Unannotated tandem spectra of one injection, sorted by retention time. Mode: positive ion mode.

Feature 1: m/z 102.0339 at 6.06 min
S (> 25 %)	79.019; 88.024; 97.029; 100.028

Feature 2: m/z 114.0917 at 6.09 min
S (> 25 %)	114.091

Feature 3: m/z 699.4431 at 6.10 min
S (> 25 %)	539.286; 697.368; 697.454; 699.441
M (5–25 %)	111.045; 151.075; 461.275; 495.732; 562.809; 696.456

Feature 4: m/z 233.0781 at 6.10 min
S (> 25 %)	173.081; 179.106; 189.039; 217.107; 233.078
M (5–25 %)	167.946

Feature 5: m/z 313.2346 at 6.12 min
S (> 25 %)	106.088; 111.114; 121.104; 129.877; 149.060; 224.037; 237.231; 279.239; 313.235
M (5–25 %)	298.318

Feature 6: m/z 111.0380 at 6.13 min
S (> 25 %)	88.027; 96.011; 97.027
M (5–25 %)	74.975

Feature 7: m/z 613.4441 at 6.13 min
S (> 25 %)	103.059; 126.063; 137.132; 139.072; 177.137; 309.222; 321.189; 365.137; 599.454; 611.350

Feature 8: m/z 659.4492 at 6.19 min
S (> 25 %)	137.136; 177.164; 217.166; 267.211; 399.311; 443.259; 525.306; 605.429; 623.427; 642.435

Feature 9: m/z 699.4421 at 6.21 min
S (> 25 %)	699.445
M (5–25 %)	109.065; 227.130; 344.115; 511.341; 681.440; 696.426; 696.534; 697.427; 697.465

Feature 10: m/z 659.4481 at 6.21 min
S (> 25 %)	171.141; 185.131; 213.113; 395.245; 429.263; 435.325; 623.428; 624.419; 625.439; 642.438

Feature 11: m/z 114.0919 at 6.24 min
S (> 25 %)	114.089
W (≤ 5 %)	96.601

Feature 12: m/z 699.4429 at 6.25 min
S (> 25 %)	94.098; 109.099; 127.076; 167.105; 171.114; 209.135; 437.313; 696.445; 697.424; 699.444

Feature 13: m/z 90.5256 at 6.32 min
S (> 25 %)	79.017; 88.045

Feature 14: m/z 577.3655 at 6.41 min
S (> 25 %)	85.099; 102.073; 276.169; 403.285; 455.334; 530.321; 537.823; 571.363; 573.770; 575.323

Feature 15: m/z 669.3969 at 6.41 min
S (> 25 %)	107.083; 140.065; 175.114; 211.134; 281.177; 323.082; 329.071; 645.641; 667.348; 667.413

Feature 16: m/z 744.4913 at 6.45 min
S (> 25 %)	125.095; 149.105; 171.099; 177.113; 227.130; 239.210; 483.369; 484.371; 489.300; 744.489

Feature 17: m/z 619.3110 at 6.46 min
S (> 25 %)	133.089; 619.308
M (5–25 %)	121.067; 131.076; 138.877; 177.128; 389.281; 443.245; 514.361; 617.364

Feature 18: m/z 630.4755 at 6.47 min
S (> 25 %)	613.443; 630.477
M (5–25 %)	117.087; 168.109; 177.884; 247.207; 311.196; 446.125; 564.811; 614.452

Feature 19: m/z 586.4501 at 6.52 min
S (> 25 %)	89.058; 111.045; 155.203; 163.107; 181.126; 221.140; 276.196; 279.048; 571.326; 586.455

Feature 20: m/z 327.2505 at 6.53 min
S (> 25 %)	327.249
M (5–25 %)	111.078; 147.061; 153.026; 159.068; 179.143; 193.155; 196.153; 263.084; 310.322

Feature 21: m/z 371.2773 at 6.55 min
S (> 25 %)	283.264; 371.278
M (5–25 %)	111.118; 137.096; 139.114; 228.123; 284.263; 325.296; 343.131; 361.878

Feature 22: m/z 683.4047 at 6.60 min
S (> 25 %)	121.102; 124.080; 211.089; 217.081; 228.138; 245.156; 442.337; 582.758; 680.449; 681.441

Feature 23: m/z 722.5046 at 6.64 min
S (> 25 %)	133.086; 181.088; 401.280; 407.231; 435.291; 482.306; 484.531; 659.311; 719.391; 722.504

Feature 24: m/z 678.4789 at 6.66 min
S (> 25 %)	661.449; 678.473
M (5–25 %)	163.150; 319.231; 369.232; 374.676; 388.242; 397.351; 444.283; 518.281

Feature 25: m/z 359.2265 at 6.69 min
S (> 25 %)	105.073; 163.079; 205.079; 241.179; 277.125; 296.241; 331.210; 341.216; 342.233; 359.221

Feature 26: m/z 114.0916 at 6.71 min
S (> 25 %)	114.092
M (5–25 %)	113.096

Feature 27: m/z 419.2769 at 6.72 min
S (> 25 %)	419.273
M (5–25 %)	163.072; 177.110; 178.997; 179.103; 199.130; 219.127; 298.277; 399.295; 401.208

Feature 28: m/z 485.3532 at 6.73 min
S (> 25 %)	85.106; 133.088; 177.111; 188.103; 201.124; 277.132; 333.181; 395.242; 479.326; 479.814

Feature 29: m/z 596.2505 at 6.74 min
S (> 25 %)	149.058; 163.076; 164.079; 235.157; 264.143; 341.104; 369.129; 407.295; 415.260; 593.407

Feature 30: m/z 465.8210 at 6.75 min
S (> 25 %)	81.071; 89.059; 133.088; 168.109; 177.111; 273.138; 283.181; 446.334; 454.831; 463.305

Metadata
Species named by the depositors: Homo sapiens
MS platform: maXis
Preparation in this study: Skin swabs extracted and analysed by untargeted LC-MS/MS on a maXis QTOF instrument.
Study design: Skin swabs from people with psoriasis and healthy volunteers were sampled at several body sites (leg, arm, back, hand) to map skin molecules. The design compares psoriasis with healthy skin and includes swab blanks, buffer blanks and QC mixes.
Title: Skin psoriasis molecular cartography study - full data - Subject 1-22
